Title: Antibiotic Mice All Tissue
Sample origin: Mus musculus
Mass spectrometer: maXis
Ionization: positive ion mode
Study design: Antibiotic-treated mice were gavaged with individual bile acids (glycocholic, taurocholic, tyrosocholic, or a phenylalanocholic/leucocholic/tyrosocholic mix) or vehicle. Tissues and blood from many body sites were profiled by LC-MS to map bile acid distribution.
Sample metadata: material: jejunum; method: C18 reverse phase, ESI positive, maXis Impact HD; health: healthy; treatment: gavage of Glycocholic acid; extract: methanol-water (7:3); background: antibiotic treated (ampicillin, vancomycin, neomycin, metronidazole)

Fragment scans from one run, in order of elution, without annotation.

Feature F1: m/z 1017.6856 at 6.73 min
• (1017.6871, 29)
• (544.3292, 7)
• (523.3641, 16)
• (522.3521, 53)
• (520.3373, 11)
• (519.3251, 10)
• (518.3198, 27)
• (497.3443, 24)
• (496.3396, 100)
• (480.3100, 6)
• (459.2459, 8)
• (185.0765, 5)
• (184.0721, 67)
• (104.1063, 19)

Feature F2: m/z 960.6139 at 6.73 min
• (482.3129, 6)
• (481.3104, 30)
• (480.3073, 100)
• (463.2989, 4)
• (462.2969, 16)
• (419.2554, 5)
• (340.2898, 8)
• (339.2878, 33)
• (216.0612, 4)

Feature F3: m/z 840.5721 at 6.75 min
• (546.3400, 4)
• (545.3409, 29)
• (544.3353, 100)
• (542.3223, 4)
• (518.3267, 2)
• (486.2672, 11)
• (485.2632, 44)
• (483.2421, 3)
• (339.2888, 5)
• (146.9817, 11)
• (104.1057, 2)

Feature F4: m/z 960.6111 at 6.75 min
• (545.3363, 4)
• (522.3546, 7)
• (482.3077, 4)
• (481.3128, 23)
• (480.3082, 100)
• (463.2979, 6)
• (462.3003, 24)
• (419.2492, 5)
• (340.2896, 11)
• (339.2873, 40)
• (308.2914, 4)
• (216.0592, 5)
• (184.0718, 10)

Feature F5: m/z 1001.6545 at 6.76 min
• (524.3654, 3)
• (524.2675, 6)
• (523.3577, 18)
• (522.3545, 74)
• (521.3425, 7)
• (520.3380, 10)
• (519.3226, 17)
• (518.3178, 34)
• (518.2592, 3)
• (502.2898, 3)
• (480.3125, 5)
• (459.2480, 5)
• (185.0700, 3)
• (184.0729, 100)

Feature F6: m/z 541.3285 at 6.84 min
• (505.3420, 2)
• (504.3443, 5)
• (504.2737, 2)
• (486.2649, 6)
• (485.2618, 100)
• (339.2908, 6)
• (240.1005, 2)
• (184.0719, 4)
• (146.9821, 5)
• (105.1107, 2)
• (104.1065, 60)
• (86.0967, 3)

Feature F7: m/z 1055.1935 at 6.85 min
• (1045.6633, 6)
• (1044.7080, 17)
• (1043.6973, 19)
• (1039.6700, 6)
• (546.3268, 6)
• (545.3394, 31)
• (544.3336, 71)
• (524.3539, 6)
• (523.3547, 45)
• (522.3527, 100)
• (520.3588, 6)
• (218.1544, 5)
• (184.0663, 5)
• (104.1096, 19)

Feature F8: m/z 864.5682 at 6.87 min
• (546.3462, 4)
• (546.3193, 4)
• (545.3370, 33)
• (544.3334, 100)
• (542.3185, 2)
• (518.3121, 3)
• (487.2761, 4)
• (486.2615, 5)
• (485.2600, 20)
• (385.2802, 3)
• (105.1086, 5)
• (104.1053, 22)
• (86.0955, 3)

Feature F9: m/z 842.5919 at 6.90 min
• (546.3477, 6)
• (545.3406, 34)
• (544.3364, 100)
• (544.2495, 7)
• (544.1627, 3)
• (542.3289, 8)
• (486.2642, 6)
• (485.2585, 38)
• (483.2525, 5)
• (367.0746, 4)
• (184.0775, 3)
• (146.9791, 4)
• (105.1086, 4)
• (104.1066, 22)

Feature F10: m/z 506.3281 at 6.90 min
• (366.3084, 8)
• (365.3031, 31)
• (355.2104, 6)
• (334.3055, 16)
• (313.2734, 7)
• (263.2338, 10)
• (206.9690, 7)
• (195.0015, 15)
• (189.1600, 10)
• (184.0718, 100)
• (125.0013, 10)
• (124.0096, 6)
• (98.9608, 6)
• (95.0878, 13)

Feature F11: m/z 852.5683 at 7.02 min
• (555.2336, 2)
• (535.3441, 2)
• (534.3313, 6)
• (533.3431, 27)
• (532.3340, 100)
• (532.2664, 3)
• (530.3672, 6)
• (474.2623, 8)
• (473.2614, 33)
• (473.1556, 2)
• (470.7020, 2)
• (136.0753, 3)
• (105.1116, 4)
• (104.1071, 36)

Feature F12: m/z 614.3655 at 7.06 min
• (475.1549, 7)
• (342.2945, 20)
• (341.3004, 100)
• (294.0720, 7)
• (274.1338, 7)
• (267.2691, 8)
• (220.0423, 7)
• (176.0895, 25)
• (158.0805, 26)
• (155.0110, 12)
• (140.0741, 7)
• (128.0727, 8)
• (110.0587, 11)
• (102.0509, 7)

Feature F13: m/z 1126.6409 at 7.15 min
• (529.3053, 7)
• (528.3203, 9)
• (527.3197, 33)
• (526.3146, 100)
• (509.3029, 12)
• (508.2920, 27)
• (423.2729, 6)
• (422.2782, 8)
• (421.2680, 18)
• (342.3090, 19)
• (341.2994, 47)
• (183.0424, 10)
• (106.0477, 15)
• (88.0411, 12)

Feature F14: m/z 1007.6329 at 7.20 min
• (527.2894, 3)
• (526.3063, 8)
• (508.3069, 3)
• (504.2985, 5)
• (484.3358, 3)
• (483.3232, 25)
• (482.3235, 100)
• (482.2426, 3)
• (465.3228, 4)
• (464.3111, 19)
• (422.2715, 2)
• (421.2668, 5)
• (342.3070, 9)
• (341.3024, 36)

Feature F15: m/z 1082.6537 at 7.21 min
• (598.3896, 8)
• (526.2930, 4)
• (504.3069, 5)
• (484.3276, 19)
• (483.3282, 40)
• (482.3231, 100)
• (465.3183, 7)
• (464.3168, 20)
• (464.2601, 10)
• (421.2731, 9)
• (342.3117, 14)
• (341.3047, 49)
• (313.1520, 7)
• (121.0909, 4)

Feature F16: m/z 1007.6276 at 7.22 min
• (527.2925, 4)
• (526.2878, 11)
• (525.3821, 7)
• (524.3699, 29)
• (484.3249, 6)
• (483.3262, 26)
• (482.3233, 100)
• (465.3202, 5)
• (464.3113, 15)
• (421.2707, 5)
• (342.3090, 9)
• (341.3030, 37)
• (216.0586, 4)
• (184.0719, 23)

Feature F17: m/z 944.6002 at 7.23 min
• (483.3254, 29)
• (482.3203, 100)
• (465.3161, 14)
• (464.3108, 19)
• (422.2779, 4)
• (342.3152, 20)
• (341.3051, 75)
• (337.2771, 5)
• (310.3110, 5)
• (216.0636, 7)
• (198.0572, 4)
• (184.0773, 8)
• (184.0530, 6)
• (129.0999, 4)

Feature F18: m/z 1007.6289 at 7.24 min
• (547.3553, 11)
• (546.3508, 40)
• (526.3686, 4)
• (525.3718, 21)
• (524.3693, 100)
• (506.3529, 5)
• (487.2711, 3)
• (483.3233, 10)
• (482.3204, 35)
• (464.3118, 6)
• (342.3116, 4)
• (341.3041, 12)
• (185.0725, 5)
• (184.0719, 70)

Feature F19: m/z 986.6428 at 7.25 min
• (546.3485, 3)
• (526.3790, 3)
• (526.3082, 7)
• (525.3705, 16)
• (524.3705, 59)
• (508.3079, 4)
• (504.3042, 6)
• (422.2647, 3)
• (421.2714, 6)
• (342.3143, 3)
• (341.3039, 11)
• (185.0750, 6)
• (184.0723, 100)
• (106.0498, 2)

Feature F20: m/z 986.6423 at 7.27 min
• (546.3514, 4)
• (526.3642, 4)
• (526.3101, 15)
• (525.3712, 22)
• (524.3693, 78)
• (508.3075, 9)
• (506.3634, 3)
• (421.2665, 4)
• (342.3035, 4)
• (341.3050, 8)
• (185.0751, 6)
• (184.0730, 100)
• (183.0416, 3)
• (106.0495, 4)

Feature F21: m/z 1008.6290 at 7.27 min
• (548.2951, 21)
• (547.3614, 32)
• (546.3521, 100)
• (525.3692, 17)
• (524.3768, 49)
• (487.2779, 14)
• (485.2728, 13)
• (483.3292, 6)
• (482.3261, 8)
• (421.2648, 6)
• (341.3020, 31)
• (186.0726, 7)
• (185.0753, 11)
• (184.0721, 62)

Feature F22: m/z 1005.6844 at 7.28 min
• (548.3093, 13)
• (547.3690, 21)
• (546.3640, 100)
• (525.3957, 8)
• (524.3735, 32)
• (522.3699, 8)
• (504.3316, 8)
• (487.2791, 11)
• (485.2752, 9)
• (482.3329, 19)
• (341.3110, 12)
• (185.0750, 8)
• (184.0736, 64)
• (104.1036, 9)

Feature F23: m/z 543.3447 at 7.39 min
• (506.3635, 6)
• (488.2849, 9)
• (487.2761, 100)
• (341.3034, 6)
• (240.1037, 3)
• (184.0699, 5)
• (146.9813, 9)
• (105.1109, 3)
• (104.1066, 67)
• (86.0987, 4)

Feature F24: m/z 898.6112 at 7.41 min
• (548.3652, 5)
• (547.3561, 27)
• (546.3571, 100)
• (489.2983, 2)
• (488.2880, 5)
• (487.2774, 27)
• (105.1075, 3)
• (104.1062, 34)

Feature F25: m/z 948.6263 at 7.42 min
• (546.3535, 15)
• (526.3699, 10)
• (525.3817, 32)
• (524.3702, 100)
• (524.2902, 5)
• (507.3615, 4)
• (506.3553, 12)
• (488.3075, 4)
• (487.2830, 4)
• (485.2712, 5)
• (413.2529, 4)
• (341.3122, 4)
• (184.0680, 17)
• (104.1058, 16)

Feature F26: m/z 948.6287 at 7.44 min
• (929.4659, 5)
• (599.2545, 6)
• (546.3438, 14)
• (526.3674, 9)
• (525.3797, 31)
• (524.3660, 100)
• (520.3275, 5)
• (506.2946, 6)
• (258.1088, 5)
• (229.0818, 6)
• (184.0753, 23)
• (107.0891, 6)
• (104.1091, 42)

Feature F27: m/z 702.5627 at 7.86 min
• (379.2816, 6)
• (378.2718, 11)
• (378.2017, 4)
• (377.2693, 33)
• (350.2895, 8)
• (349.2888, 22)
• (348.2896, 100)
• (347.1892, 11)
• (345.2374, 3)
• (265.2545, 3)
• (208.1114, 3)
• (184.0712, 22)

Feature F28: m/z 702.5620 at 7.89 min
• (378.2746, 10)
• (377.2662, 37)
• (350.2930, 7)
• (349.2859, 19)
• (348.2862, 100)
• (323.1970, 2)
• (185.0579, 3)
• (184.0708, 12)

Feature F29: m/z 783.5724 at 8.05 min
• (405.2844, 4)
• (404.2866, 29)
• (403.2828, 100)
• (402.2976, 3)
• (185.0773, 4)
• (184.0723, 94)

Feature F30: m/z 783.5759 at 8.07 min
• (405.2924, 3)
• (404.2835, 23)
• (403.2804, 100)
• (184.0721, 84)

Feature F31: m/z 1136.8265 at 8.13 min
• (811.5903, 3)
• (810.5942, 17)
• (809.5874, 47)
• (808.5879, 100)
• (750.5385, 2)
• (749.5086, 7)
• (625.5050, 2)
• (509.2675, 2)

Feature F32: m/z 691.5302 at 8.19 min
• (691.5319, 100)
• (405.2074, 6)
• (387.1877, 7)
• (364.2899, 7)
• (363.2846, 23)
• (359.2408, 8)
• (359.1627, 10)
• (353.2590, 11)
• (313.2682, 9)
• (239.2403, 11)
• (184.0700, 46)
• (144.0619, 8)
• (139.0533, 6)
• (135.1199, 7)

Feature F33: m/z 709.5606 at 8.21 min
• (381.2772, 3)
• (380.2850, 18)
• (379.2815, 77)
• (378.2706, 4)
• (377.2674, 10)
• (355.2689, 3)
• (354.2670, 15)
• (353.2646, 100)

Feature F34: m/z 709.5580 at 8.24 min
• (381.2932, 5)
• (380.2792, 20)
• (380.2165, 3)
• (379.2796, 93)
• (378.2586, 3)
• (377.2719, 9)
• (355.2696, 9)
• (354.2672, 27)
• (353.2651, 100)
• (353.1642, 3)
• (352.2366, 3)
• (351.2182, 7)
• (350.2203, 7)
• (349.2117, 8)

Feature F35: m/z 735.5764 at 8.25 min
• (432.2382, 7)
• (403.2874, 11)
• (380.2786, 10)
• (379.2781, 100)
• (378.2238, 6)
• (377.2668, 39)
• (361.2147, 6)
• (350.2108, 11)
• (349.2064, 8)
• (343.1871, 7)
• (185.0764, 7)
• (184.0727, 76)
• (119.0794, 6)
• (86.0959, 6)

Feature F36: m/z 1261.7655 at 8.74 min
• (808.5764, 3)
• (572.5156, 5)
• (528.1829, 2)
• (368.1444, 3)
• (367.1403, 15)
• (366.1394, 100)
• (366.0582, 3)
• (205.0905, 8)
• (204.0851, 33)
• (187.0793, 2)
• (186.0764, 12)
• (144.0632, 2)
• (126.0515, 3)

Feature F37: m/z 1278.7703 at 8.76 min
• (647.5541, 4)
• (586.3757, 4)
• (529.1951, 3)
• (367.1442, 14)
• (366.1385, 100)
• (204.0844, 20)

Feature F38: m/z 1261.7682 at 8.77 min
• (368.1461, 5)
• (367.1403, 17)
• (366.1389, 100)
• (366.0857, 5)
• (204.0848, 18)
• (186.0745, 5)

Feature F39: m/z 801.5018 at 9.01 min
• (647.5012, 8)
• (595.4678, 6)
• (385.2717, 13)
• (338.2640, 7)
• (337.2719, 19)
• (211.0327, 6)
• (207.9938, 6)
• (185.0807, 20)
• (184.0702, 100)
• (184.0354, 6)
• (146.9789, 14)
• (118.0446, 6)
• (91.0595, 9)

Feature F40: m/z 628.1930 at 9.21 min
• (359.0293, 17)
• (357.0613, 14)
• (356.0750, 29)
• (355.0666, 100)
• (300.0596, 24)
• (299.0611, 58)
• (287.0032, 15)
• (286.0053, 16)
• (285.0088, 65)
• (281.0501, 17)
• (225.0455, 47)
• (224.0643, 18)
• (223.0625, 90)
• (167.0554, 15)

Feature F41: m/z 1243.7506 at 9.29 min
• (780.5991, 4)
• (525.1921, 4)
• (384.1438, 4)
• (368.1487, 7)
• (367.1404, 15)
• (366.1404, 100)
• (205.0896, 7)
• (204.0847, 34)
• (186.0728, 12)

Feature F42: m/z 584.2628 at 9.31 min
• (569.2488, 3)
• (301.1317, 3)
• (300.1379, 18)
• (299.1361, 100)
• (287.1299, 8)
• (286.1297, 31)
• (272.1451, 3)
• (271.1048, 7)
• (269.0993, 4)
• (228.1172, 3)
• (227.1192, 7)
• (213.0963, 4)
• (211.0885, 4)
• (210.0868, 4)

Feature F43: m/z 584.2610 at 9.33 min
• (558.0084, 4)
• (300.1375, 17)
• (299.1387, 100)
• (297.1193, 11)
• (287.1323, 10)
• (286.1288, 50)
• (285.1187, 6)
• (271.1100, 6)
• (269.1027, 10)
• (227.1215, 10)
• (212.1319, 5)
• (208.2066, 4)
• (195.1113, 6)
• (183.0402, 4)

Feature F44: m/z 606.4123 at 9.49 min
• (534.2126, 6)
• (432.3914, 7)
• (431.3838, 23)
• (430.3805, 33)
• (430.3223, 6)
• (306.1093, 4)
• (219.1407, 5)
• (205.1244, 18)
• (166.0934, 19)
• (165.0910, 100)
• (164.0819, 37)
• (159.1198, 4)
• (137.0879, 7)

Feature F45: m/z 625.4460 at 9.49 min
• (623.0323, 27)
• (622.9733, 5)
• (622.0267, 94)
• (541.0050, 6)
• (540.0095, 16)
• (477.9934, 7)
• (455.9856, 5)
• (431.3931, 15)
• (393.9689, 5)
• (199.0274, 8)
• (166.0975, 13)
• (165.0908, 100)
• (141.0136, 8)
• (137.0935, 5)

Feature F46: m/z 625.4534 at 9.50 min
• (623.0378, 38)
• (622.0332, 100)
• (558.0309, 7)
• (540.0032, 20)
• (478.0015, 7)
• (475.9938, 6)
• (432.3991, 6)
• (431.3829, 11)
• (416.9316, 5)
• (393.9738, 8)
• (351.9630, 11)
• (285.0128, 5)
• (166.0921, 11)
• (165.0926, 92)

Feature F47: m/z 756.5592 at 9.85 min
• (756.5623, 100)
• (502.3318, 3)
• (405.2755, 2)
• (277.2072, 2)
• (184.0737, 28)

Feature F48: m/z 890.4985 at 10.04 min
• (890.5101, 6)
• (530.1286, 8)
• (506.2351, 26)
• (505.2292, 100)
• (487.2111, 7)
• (407.2495, 12)
• (386.2715, 11)
• (385.2841, 30)
• (284.9941, 6)
• (245.9306, 8)
• (232.9247, 7)
• (184.0577, 6)
• (177.1341, 7)
• (107.0877, 7)

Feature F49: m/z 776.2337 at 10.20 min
• (429.0844, 27)
• (385.2825, 13)
• (371.1022, 44)
• (360.0262, 20)
• (359.0314, 30)
• (357.0699, 19)
• (356.0718, 29)
• (355.0689, 100)
• (300.0727, 14)
• (299.0577, 31)
• (284.9994, 14)
• (225.0493, 14)
• (223.0614, 29)
• (167.0574, 17)

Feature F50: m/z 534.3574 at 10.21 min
• (299.3010, 15)
• (283.3022, 4)
• (283.2793, 4)
• (282.2774, 100)
• (282.2182, 5)
• (281.2887, 13)
• (271.2493, 4)
• (254.2503, 5)
• (238.9084, 4)
• (208.2110, 3)
• (144.9511, 4)
• (134.1067, 4)
• (95.0672, 3)

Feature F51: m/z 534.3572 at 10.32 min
• (318.7975, 5)
• (310.3108, 7)
• (299.3007, 20)
• (283.2772, 8)
• (282.2773, 100)
• (281.2994, 11)
• (264.2723, 6)
• (254.2500, 5)
• (199.1697, 5)
• (161.1293, 3)
• (149.1335, 4)
• (137.1322, 3)
• (93.0685, 4)

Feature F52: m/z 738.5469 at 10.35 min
• (738.5463, 100)
• (718.8857, 3)
• (600.5183, 3)
• (599.5295, 5)
• (599.4965, 5)
• (313.2773, 6)
• (184.0659, 3)
• (175.1350, 3)
• (111.1193, 3)

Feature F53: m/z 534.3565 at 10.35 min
• (408.7812, 7)
• (364.7723, 4)
• (325.7334, 4)
• (300.2994, 7)
• (299.3046, 14)
• (282.2776, 100)
• (281.2891, 10)
• (264.2705, 20)
• (252.2620, 6)
• (233.2357, 9)
• (227.8806, 4)
• (147.1165, 4)

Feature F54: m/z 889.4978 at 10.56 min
• (889.4943, 38)
• (506.2426, 24)
• (505.2321, 100)
• (488.2123, 8)
• (487.2113, 8)
• (426.2681, 9)
• (407.2557, 8)
• (387.2813, 6)
• (386.2786, 21)
• (385.2798, 31)
• (311.2021, 6)
• (271.2578, 6)
• (227.1896, 6)
• (142.9426, 9)

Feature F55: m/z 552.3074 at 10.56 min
• (550.6199, 17)
• (299.0828, 6)
• (271.0675, 5)
• (262.2479, 8)
• (225.2088, 6)
• (209.0772, 5)
• (144.9311, 11)
• (142.9390, 100)
• (127.1172, 6)

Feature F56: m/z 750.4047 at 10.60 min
• (712.3848, 27)
• (711.3755, 58)
• (710.3851, 64)
• (710.2465, 6)
• (709.3785, 100)
• (709.2451, 6)
• (632.4974, 6)
• (582.4810, 6)
• (386.2801, 7)
• (385.2784, 12)
• (164.9223, 11)
• (142.9381, 9)
• (121.1042, 7)
• (79.0564, 7)

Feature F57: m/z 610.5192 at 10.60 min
• (437.2811, 5)
• (299.3015, 5)
• (283.2834, 7)
• (282.2758, 14)
• (265.2752, 8)
• (264.2696, 100)
• (253.2876, 5)
• (253.2694, 5)
• (252.2686, 15)
• (164.9205, 27)
• (162.9109, 7)
• (142.9411, 14)
• (133.1003, 5)
• (96.0883, 4)

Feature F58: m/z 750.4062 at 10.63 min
• (713.3680, 4)
• (712.3764, 20)
• (711.3710, 63)
• (711.3104, 8)
• (710.3797, 52)
• (709.3780, 100)
• (709.2988, 13)
• (385.2700, 7)
• (365.1461, 5)
• (264.8457, 5)
• (260.0907, 4)
• (246.8298, 4)
• (202.8866, 4)
• (166.9154, 4)

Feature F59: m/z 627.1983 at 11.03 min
• (511.2920, 6)
• (511.2508, 9)
• (296.2796, 5)
• (258.8528, 5)
• (244.1783, 6)
• (243.2111, 7)
• (235.1557, 7)
• (224.8764, 36)
• (222.8770, 100)
• (180.8958, 14)
• (166.9185, 6)
• (164.9248, 33)
• (142.9441, 12)
• (140.0650, 5)

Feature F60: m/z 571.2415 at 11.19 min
• (511.2903, 4)
• (458.2549, 4)
• (295.1749, 4)
• (205.9453, 3)
• (175.1522, 6)
• (166.9192, 15)
• (164.9215, 100)
• (161.1369, 6)
• (142.9378, 15)
